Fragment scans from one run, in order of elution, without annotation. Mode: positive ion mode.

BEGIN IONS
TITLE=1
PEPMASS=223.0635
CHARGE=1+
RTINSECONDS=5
55.9543 6
61.8860 7
135.0798 14
143.9701 6
149.0595 7
163.0381 14
177.0907 13
180.8706 7
185.0280 7
223.0619 100
END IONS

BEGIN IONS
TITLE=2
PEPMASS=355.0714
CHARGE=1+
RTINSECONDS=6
73.0465 7
84.0087 3
85.0364 3
91.0568 100
114.0725 6
125.8715 4
173.1297 4
230.2201 3
250.7980 3
258.0813 3
268.9774 35
285.0087 82
286.9884 21
303.0189 50
303.8409 3
304.9987 5
339.0393 3
355.0683 81
END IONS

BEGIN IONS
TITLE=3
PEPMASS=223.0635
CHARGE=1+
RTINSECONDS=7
57.9035 6
61.9171 6
135.0799 7
149.0595 8
163.0743 12
163.1110 9
172.8916 7
177.0914 17
195.1012 11
195.1163 9
205.1222 8
207.0316 11
223.0615 100
END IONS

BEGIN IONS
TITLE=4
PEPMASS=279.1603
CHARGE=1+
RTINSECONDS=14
60.0553 14
69.9718 13
73.9597 12
82.1105 15
122.1161 14
143.9273 12
149.0229 100
159.9282 13
167.0331 30
191.1053 16
206.0589 15
215.2314 13
219.0647 22
219.1001 16
233.1164 22
261.1128 15
261.1479 15
END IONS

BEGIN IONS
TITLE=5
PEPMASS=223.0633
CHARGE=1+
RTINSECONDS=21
61.0419 6
69.0214 7
84.9563 7
100.0028 7
104.9138 6
140.8528 6
146.1488 7
153.0907 8
163.0754 14
163.1111 7
181.0481 9
195.0651 11
198.1598 7
205.0848 11
205.1243 11
207.0317 12
208.0227 9
223.0616 100
END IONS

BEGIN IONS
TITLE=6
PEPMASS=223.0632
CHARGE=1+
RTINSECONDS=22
56.9444 7
64.9222 7
68.0150 8
70.9428 7
82.0268 7
96.0490 7
152.9193 9
163.0393 9
163.0742 15
177.0545 12
177.0901 9
178.8388 7
205.0844 9
207.0318 9
223.0614 100
END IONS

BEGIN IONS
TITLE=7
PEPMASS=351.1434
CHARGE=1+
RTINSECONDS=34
90.9761 100
170.9575 3
220.9339 9
232.9276 7
250.9380 18
282.9036 6
300.9150 12
END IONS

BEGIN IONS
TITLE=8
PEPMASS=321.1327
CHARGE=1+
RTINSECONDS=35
64.9080 5
70.0458 5
80.9473 27
90.9761 68
101.1202 7
111.9686 6
115.8377 5
119.8443 7
126.0169 6
143.1681 6
184.8881 11
205.8837 6
223.8851 6
235.8373 6
303.1654 12
321.1317 100
END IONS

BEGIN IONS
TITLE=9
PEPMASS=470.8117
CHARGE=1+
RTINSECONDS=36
54.0036 47
74.9381 51
77.9786 46
86.1061 45
118.0850 100
292.2053 50
292.2368 53
424.8622 58
END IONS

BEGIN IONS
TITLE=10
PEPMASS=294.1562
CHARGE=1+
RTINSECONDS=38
262.1268 100
276.1195 49
277.1180 81
277.1531 69
END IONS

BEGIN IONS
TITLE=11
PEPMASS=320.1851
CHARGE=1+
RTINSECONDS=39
319.1310 1
319.1682 9
319.2047 6
320.1137 3
320.1501 44
320.1861 100
320.2220 30
END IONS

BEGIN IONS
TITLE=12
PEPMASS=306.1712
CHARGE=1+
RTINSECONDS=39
274.1444 1
275.1025 1
275.1387 1
288.1217 1
288.1605 1
289.1193 1
289.1548 1
306.1699 100
END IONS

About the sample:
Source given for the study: environmental samples
Instrument: Q Exactive
Study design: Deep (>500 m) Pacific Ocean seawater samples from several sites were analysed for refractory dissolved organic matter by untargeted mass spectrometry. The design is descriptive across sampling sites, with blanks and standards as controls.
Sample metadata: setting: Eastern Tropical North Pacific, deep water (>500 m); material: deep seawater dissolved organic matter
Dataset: Refractory Dissolved Organic Matter Project - Lab
Tags: dissolved organic matter
